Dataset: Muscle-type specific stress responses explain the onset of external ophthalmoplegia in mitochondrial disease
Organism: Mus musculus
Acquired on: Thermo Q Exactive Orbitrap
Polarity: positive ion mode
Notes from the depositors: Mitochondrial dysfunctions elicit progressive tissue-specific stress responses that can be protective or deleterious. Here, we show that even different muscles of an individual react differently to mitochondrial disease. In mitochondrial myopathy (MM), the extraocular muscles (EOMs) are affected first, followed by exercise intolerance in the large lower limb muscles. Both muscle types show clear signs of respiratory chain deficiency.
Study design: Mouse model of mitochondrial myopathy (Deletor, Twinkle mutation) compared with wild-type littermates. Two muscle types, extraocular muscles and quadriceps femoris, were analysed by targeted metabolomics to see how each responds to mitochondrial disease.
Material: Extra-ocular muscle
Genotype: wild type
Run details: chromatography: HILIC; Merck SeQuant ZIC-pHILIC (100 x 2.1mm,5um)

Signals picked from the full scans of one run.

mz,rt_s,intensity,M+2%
167.091,357,2.4e5,-
307.143,357,1.4e5,-
142.069,357,1.3e5,-
118.082,357,1.1e5,-
114.055,358,4.2e5,-
114.034,358,3.4e5,-
114.060,358,2.7e5,-
114.075,358,2.6e5,-
342.238,358,2.0e5,-
114.079,358,1.9e5,-
59.073,358,1.1e5,-
228.122,359,6.1e5,-
152.022,359,2.3e5,-
134.060,359,9.9e4,-
115.063,361,2.1e6,-
146.117,361,6.6e5,-
111.092,361,4.5e5,-
104.107,361,3.8e5,-
136.048,361,2.8e5,-
58.065,361,2.6e5,-
100.039,361,2.3e5,-
95.024,361,1.2e5,-
86.071,362,5.7e5,-
368.202,362,2.7e5,-
181.053,362,2.5e5,-
207.133,362,1.5e5,-
155.093,362,1.0e5,-
85.028,362,9.6e4,-
114.069,363,1.3e6,55
352.165,363,9.9e5,-
325.154,363,6.2e5,-
228.268,363,2.9e5,-
114.033,363,2.4e5,-
222.133,363,1.4e5,-
217.014,363,9.5e4,-
413.257,363,9.5e4,-
69.045,364,1.3e6,-
119.090,364,7.9e5,-
352.198,364,2.2e5,-
154.107,364,1.6e5,-
366.152,365,6.4e5,-
279.132,365,1.8e5,-
208.072,365,1.2e5,-
292.190,365,1.1e5,-
255.144,366,1.3e6,-
166.072,366,1.2e6,-
137.046,366,1.0e6,-
143.081,366,1.9e5,-
156.113,366,1.2e5,-
114.073,368,3.5e5,-
172.206,368,1.9e5,-
253.093,368,1.1e5,-
57.034,368,1.0e5,-
232.118,368,9.9e4,-
82.053,369,1.1e6,-
407.213,369,6.5e5,-
59.073,369,1.3e5,-
265.139,370,1.2e5,-
72.081,371,3.0e5,-
70.065,371,1.6e5,-
212.128,371,1.3e5,-
59.061,372,1.2e6,-
230.152,372,4.8e5,-
128.071,372,4.0e5,-
231.160,372,3.4e5,-
294.171,372,1.2e5,-
184.118,373,1.4e6,-
144.175,373,4.3e5,-
252.125,373,3.9e5,-
189.073,373,3.8e5,-
394.199,373,1.9e5,-
332.110,373,1.9e5,-
282.164,373,1.9e5,-
212.149,373,1.1e5,-
186.093,373,1.0e5,-
201.052,375,3.0e5,-
316.137,375,2.3e5,-
229.170,375,2.1e5,-
250.139,375,1.7e5,-
438.213,375,1.5e5,-
149.081,375,1.5e5,-
431.213,375,1.3e5,-
372.186,375,1.3e5,-
59.073,375,1.3e5,-
242.113,376,1.0e6,10
230.139,376,9.6e5,-
258.133,376,8.6e5,-
114.056,376,3.8e5,-
248.149,376,3.7e5,-
253.085,376,3.0e5,-
505.242,376,2.5e5,-
420.222,376,1.4e5,-
205.047,376,1.2e5,-
229.063,376,1.1e5,-
269.080,376,1.1e5,-
280.138,377,1.0e6,-
300.174,377,2.8e5,-
175.108,377,2.3e5,-
70.065,377,1.5e5,-
146.060,377,1.3e5,-
